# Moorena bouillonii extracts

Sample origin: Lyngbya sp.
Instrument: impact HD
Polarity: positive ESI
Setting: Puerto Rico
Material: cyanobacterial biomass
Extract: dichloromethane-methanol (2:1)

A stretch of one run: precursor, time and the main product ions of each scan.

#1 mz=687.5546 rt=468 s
126.9726 6
148.0511 7
232.1499 7
236.2207 5
276.2178 5
290.2331 6
304.2147 19
305.2179 6
360.2432 17
361.2470 6
375.2451 29
376.2441 9
390.2533 9
393.2383 6
408.2316 13
684.4358 7
684.5366 11
685.4411 24
685.5383 30
687.5549 999

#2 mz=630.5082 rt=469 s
98.0309 34
116.0440 166
374.2593 999
375.2616 265
376.2661 34
627.4922 45
628.4883 22
630.5073 110

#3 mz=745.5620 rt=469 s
283.2538 6
284.2540 13
285.2560 6
337.2107 13
338.2062 5
360.2424 6
406.3219 17
467.3434 8
476.4437 7
489.3247 6
595.2274 5
618.5495 7
646.5891 8
655.2543 10
714.5876 5
742.5800 22
742.7505 5
743.4353 5
743.5889 40
745.5618 999

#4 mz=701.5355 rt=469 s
150.0313 6
287.1634 6
290.2332 14
311.2820 10
312.2927 7
374.2609 28
377.2253 9
390.2537 10
392.2655 19
398.2799 8
400.2798 6
401.2822 7
416.2645 6
445.2825 6
662.4877 8
698.4516 11
698.5413 40
698.6749 7
699.4612 13
699.5267 36
699.7366 6
701.5350 999

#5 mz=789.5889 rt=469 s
123.0157 9
147.0193 9
254.2354 8
284.2543 18
346.2022 29
376.2385 9
536.4302 16
576.4617 29
577.4677 17
593.2319 35
594.2382 16
595.2310 14
620.4441 10
621.2241 11
621.4559 8
667.2692 57
668.2717 40
669.2709 17
786.5932 37
787.5679 20
787.6564 15
789.5879 999

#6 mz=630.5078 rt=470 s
98.0305 37
116.0437 154
374.2593 999
375.2643 227
376.2643 24
627.4877 35
630.5065 79

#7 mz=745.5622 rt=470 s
284.2547 10
337.2067 11
360.2433 8
400.2767 5
406.3255 22
407.3269 8
456.1868 5
467.3436 8
476.4402 5
489.3290 9
646.5827 12
742.5694 12
743.5881 41
745.5616 999

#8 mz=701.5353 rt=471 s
290.2366 7
318.2323 7
374.2506 7
375.2469 7
392.2714 7
398.2753 9
400.2721 6
698.5459 15
698.6718 5
699.4459 6
699.5456 24
699.6188 9
701.5356 999

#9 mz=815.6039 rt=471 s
235.0799 6
242.1531 6
309.2690 18
310.2738 14
311.2811 5
445.3042 6
455.2187 6
669.2691 6
670.2784 8
697.1995 15
699.1956 8
701.4257 18
702.4190 10
711.5117 5
739.5588 9
740.5560 7
811.6097 6
812.5442 24
812.6152 18
813.5464 76
813.6309 40
815.6054 999

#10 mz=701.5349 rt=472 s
290.2344 7
318.2278 6
374.2577 8
390.2594 5
400.2790 6
575.3957 6
698.5352 9
698.5777 10
699.5245 18
701.5345 999

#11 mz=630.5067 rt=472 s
98.0305 40
116.0438 136
374.2590 999
375.2625 234
376.2653 32
627.4935 35
630.5078 100

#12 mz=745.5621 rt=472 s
283.2547 5
284.2554 7
285.2547 6
337.2060 11
360.2429 8
406.3238 19
407.3279 7
476.4425 6
646.5753 8
655.2542 5
742.5721 15
742.6647 7
743.5945 26
745.5620 999
